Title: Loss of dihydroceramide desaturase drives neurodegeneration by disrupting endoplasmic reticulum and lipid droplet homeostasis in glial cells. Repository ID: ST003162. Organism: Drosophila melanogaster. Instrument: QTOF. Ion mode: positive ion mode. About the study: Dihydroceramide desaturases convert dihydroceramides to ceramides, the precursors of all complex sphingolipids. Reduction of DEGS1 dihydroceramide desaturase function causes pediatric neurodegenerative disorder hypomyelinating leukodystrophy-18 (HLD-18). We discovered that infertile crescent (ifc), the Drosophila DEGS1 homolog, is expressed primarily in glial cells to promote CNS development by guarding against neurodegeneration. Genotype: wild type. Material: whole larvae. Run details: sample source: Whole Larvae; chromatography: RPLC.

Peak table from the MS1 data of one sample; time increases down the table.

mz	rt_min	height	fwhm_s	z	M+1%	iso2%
488.431	15.25	5.1e3	6	1	37	-
770.568	15.25	1.8e3	7	1	62	-
521.380	15.26	3.9e3	13	1	31	-
509.360	15.26	2.4e3	4	1	31	-
520.435	15.26	1.5e3	13	1	35	-
966.525	15.27	1.7e3	12	1	57	-
836.495	15.27	1.6e3	10	-	-	-
791.544	15.29	5.6e3	5	2	86	-
863.515	15.29	3.6e3	5	-	-	-
640.587	15.29	2.2e3	17	-	-	-
992.539	15.29	1.7e3	7	1	68	-
1492.033	15.30	1.9e3	5	1	100	47
940.525	15.31	4.4e3	7	1	51	18
889.527	15.32	5.5e3	7	1	61	19
1538.112	15.32	2.5e3	5	1	115	63
1470.051	15.32	2.4e3	6	1	80	47
911.670	15.32	2.4e3	8	1	56	28
1182.325	15.32	1.7e3	4	2	136	-
864.515	15.33	2.9e3	7	1	38	46
862.511	15.33	4.3e3	5	-	-	-
1195.332	15.33	3.3e3	4	2	153	-
1586.110	15.33	2.4e3	4	1	119	61
684.457	15.33	1.5e3	6	1	45	-
1564.129	15.34	8.0e3	5	1	97	57
793.560	15.34	2.9e3	5	2	84	-
1002.495	15.34	2.0e3	7	1	58	-
902.517	15.34	1.7e3	7	1	65	41
980.514	15.35	3.5e3	6	1	50	21
662.475	15.36	9.9e3	7	1	38	12
924.501	15.36	1.6e3	6	1	54	-
97.065	15.37	1.9e3	6	-	-	-
593.373	15.37	1.5e3	7	-	-	-
830.491	15.38	2.5e3	5	1	56	28
355.285	15.38	1.6e3	18	-	-	-
599.389	15.38	4.7e3	5	1	43	-
209.190	15.38	4.1e3	6	1	22	-
570.455	15.38	3.0e3	7	-	-	-
637.595	15.38	2.1e3	22	1	33	-
575.409	15.39	2.7e3	5	-	-	-
582.509	15.40	3.5e3	7	-	-	-
596.525	15.40	3.3e3	7	-	-	-
543.402	15.40	3.2e3	7	1	41	-
191.180	15.40	2.4e3	6	-	-	-
568.493	15.40	2.1e3	6	1	40	-
301.238	15.40	2.1e3	5	-	-	-
690.539	15.40	1.7e3	6	1	50	-
538.446	15.41	4.7e3	6	1	32	-
789.537	15.41	2.3e3	7	-	-	-
791.481	15.41	1.6e3	14	-	-	-
425.363	15.42	3.7e3	34	-	-	-
848.637	15.42	2.3e3	5	1	46	-
769.499	15.43	1.0e4	7	1	48	16
676.491	15.43	4.5e3	8	1	47	16
1496.065	15.44	5.0e3	6	1	90	47
772.561	15.46	1.8e3	7	-	-	-
1458.050	15.46	1.6e3	6	1	95	50
1449.987	15.47	8.3e3	5	1	95	42
801.611	15.47	7.1e3	7	1	70	26
1518.048	15.47	2.5e3	6	1	114	57
1471.970	15.47	3.1e3	4	1	114	48
774.445	15.47	1.9e3	7	1	50	-
1461.478	15.47	1.6e3	4	1	59	-
397.347	15.48	5.5e3	6	1	29	-
826.459	15.49	2.9e3	8	1	48	-
794.576	15.49	2.5e3	5	1	48	-
728.520	15.49	2.1e3	12	-	-	-
879.578	15.49	1.4e3	6	-	-	-
912.450	15.50	2.8e3	9	1	49	-
799.532	15.51	4.6e3	4	1	69	24
339.345	15.51	3.3e3	29	-	-	-
696.540	15.51	3.2e3	5	-	-	-
834.522	15.51	1.5e3	6	-	-	-
557.418	15.52	4.8e3	5	-	-	-
552.463	15.53	6.0e3	6	-	-	-
280.264	15.53	2.0e3	36	-	-	-
586.504	15.54	1.5e3	17	-	-	-
535.377	15.55	6.3e3	8	1	35	-
636.592	15.55	4.5e3	23	-	-	-
479.410	15.56	5.9e3	7	1	38	-
296.258	15.56	3.0e3	18	-	-	-
201.103	15.56	2.1e3	28	-	-	-
512.503	15.56	1.6e3	19	1	46	-
497.420	15.56	1.5e3	8	1	43	-
1027.814	15.57	6.6e3	7	1	77	29
271.227	15.57	5.4e3	7	1	25	-
131.112	15.57	3.4e3	20	-	-	-
553.461	15.57	3.2e3	10	1	44	18
593.373	15.57	2.4e3	7	1	45	-
97.064	15.57	2.2e3	4	-	-	-
488.394	15.57	1.7e3	19	-	-	-
874.654	15.57	1.5e3	6	-	-	-
575.409	15.57	3.4e3	9	1	37	-
139.123	15.57	2.9e3	27	-	-	-
97.075	15.57	2.6e3	24	-	-	-
391.284	15.57	2.0e3	29	-	-	-
625.590	15.57	1.9e3	24	-	-	-
104.107	15.57	1.6e3	16	-	-	-
795.514	15.58	8.4e3	6	1	51	16
773.533	15.58	6.5e3	6	1	48	15
209.190	15.58	5.2e3	5	1	18	-
570.455	15.58	3.8e3	7	1	41	-
191.180	15.58	3.4e3	6	-	-	-
817.496	15.58	2.8e3	6	1	51	-
95.086	15.58	2.0e3	6	-	-	-
681.494	15.59	5.5e3	7	1	41	-
582.509	15.59	4.8e3	8	1	46	-
88.087	15.59	3.8e3	18	-	-	-
403.233	15.59	3.1e3	22	1	31	-
589.361	15.59	2.6e3	7	1	35	-
301.238	15.59	2.5e3	6	1	26	-
121.101	15.59	2.2e3	5	-	-	-
667.375	15.59	2.0e3	8	-	-	-
651.352	15.59	1.8e3	7	-	-	-
186.222	15.59	1.8e3	39	-	-	-
1065.813	15.59	1.6e3	6	1	78	-
109.101	15.59	1.5e3	10	-	-	-
1060.855	15.59	1.5e3	5	1	62	-
599.389	15.60	1.0e4	7	1	35	9
419.316	15.60	6.4e3	19	1	32	-
616.379	15.60	2.4e3	7	1	38	-
661.360	15.60	1.8e3	7	-	-	-
101.115	15.60	1.4e3	16	-	-	-
596.525	15.61	5.8e3	8	1	44	-
568.492	15.61	3.3e3	7	1	43	-
729.346	15.61	2.9e3	7	1	44	-
85.051	15.61	2.9e3	20	-	-	-
113.081	15.61	2.9e3	12	-	-	-
577.398	15.61	2.0e3	7	1	55	30
81.070	15.61	2.0e3	7	-	-	-
149.023	15.61	1.8e3	35	-	-	-
111.091	15.62	2.2e3	14	-	-	-
114.091	15.62	1.6e3	10	-	-	-
110.009	15.62	1.4e3	16	-	-	-
677.498	15.62	4.9e3	7	-	-	-
57.070	15.62	2.3e3	15	-	-	-
167.154	15.62	1.5e3	11	-	-	-
274.274	15.63	4.5e3	19	1	24	-
220.935	15.63	1.6e3	19	-	-	-
521.383	15.64	2.8e3	5	-	-	-
230.248	15.64	1.6e3	18	-	-	-
360.362	15.64	1.4e3	44	-	-	-
678.502	15.65	2.0e3	7	-	-	-
123.089	15.65	1.8e3	27	-	-	-
768.575	15.66	3.1e3	7	1	53	-
506.420	15.66	1.6e3	14	-	-	-
198.953	15.66	1.5e3	19	-	-	-
698.493	15.67	4.7e3	6	1	52	-
225.209	15.67	1.7e3	12	-	-	-
239.225	15.68	3.8e3	12	-	-	-
686.182	15.68	2.3e3	5	1	61	51
441.298	15.68	2.1e3	13	1	39	-
93.037	15.68	2.0e3	15	-	-	-
320.256	15.68	1.5e3	11	-	-	-
155.129	15.69	2.0e3	41	-	-	-
425.214	15.69	1.7e3	14	-	-	-
368.425	15.70	2.1e3	32	-	-	-
160.180	15.70	1.5e3	22	-	-	-
304.300	15.71	2.0e3	50	-	-	-
728.520	15.72	1.0e4	6	1	41	-
808.521	15.72	2.9e3	5	1	59	-
131.163	15.72	2.6e3	23	-	-	-
118.123	15.72	1.9e3	40	-	-	-
573.391	15.72	1.6e3	7	-	-	-
85.075	15.72	1.6e3	5	-	-	-
136.112	15.73	1.8e3	43	-	-	-
557.418	15.74	4.8e3	6	1	40	-
778.478	15.74	3.7e3	6	1	48	20
138.092	15.74	2.2e3	46	-	-	-
828.627	15.74	2.1e3	7	1	57	-
552.463	15.75	2.8e3	7	-	-	-
552.509	15.75	2.8e3	5	1	40	-
852.475	15.75	2.5e3	6	-	-	-
599.504	15.75	2.3e3	7	-	-	-
624.592	15.75	1.7e3	15	-	-	-
800.461	15.75	1.5e3	7	1	49	-
479.410	15.76	7.7e3	6	1	44	10
841.642	15.76	4.5e3	6	1	55	18
720.540	15.76	2.4e3	9	1	45	-
827.627	15.76	2.3e3	6	-	-	-
146.165	15.76	2.3e3	17	-	-	-
938.467	15.76	1.7e3	8	1	56	-
85.910	15.76	1.6e3	48	-	-	-
570.509	15.76	1.5e3	5	-	-	-
1210.812	15.77	7.5e3	5	1	78	37
1215.768	15.77	5.6e3	6	1	85	37
598.540	15.77	4.3e3	5	1	47	-
479.439	15.77	3.9e3	4	-	-	-
546.427	15.77	3.3e3	6	-	-	-
317.241	15.77	2.7e3	11	-	-	-
595.577	15.77	2.5e3	6	1	40	-
566.526	15.77	2.2e3	6	1	39	-
1237.823	15.77	1.9e3	4	1	79	36
662.607	15.77	1.5e3	20	-	-	-
1231.742	15.77	3.6e3	6	1	73	41
609.593	15.77	2.6e3	6	-	-	-
1026.867	15.77	2.3e3	5	1	80	38
497.421	15.77	2.2e3	6	1	44	-
1015.814	15.78	1.1e4	5	1	68	25
457.462	15.78	4.6e3	7	1	34	-
587.389	15.78	2.1e3	6	1	40	-
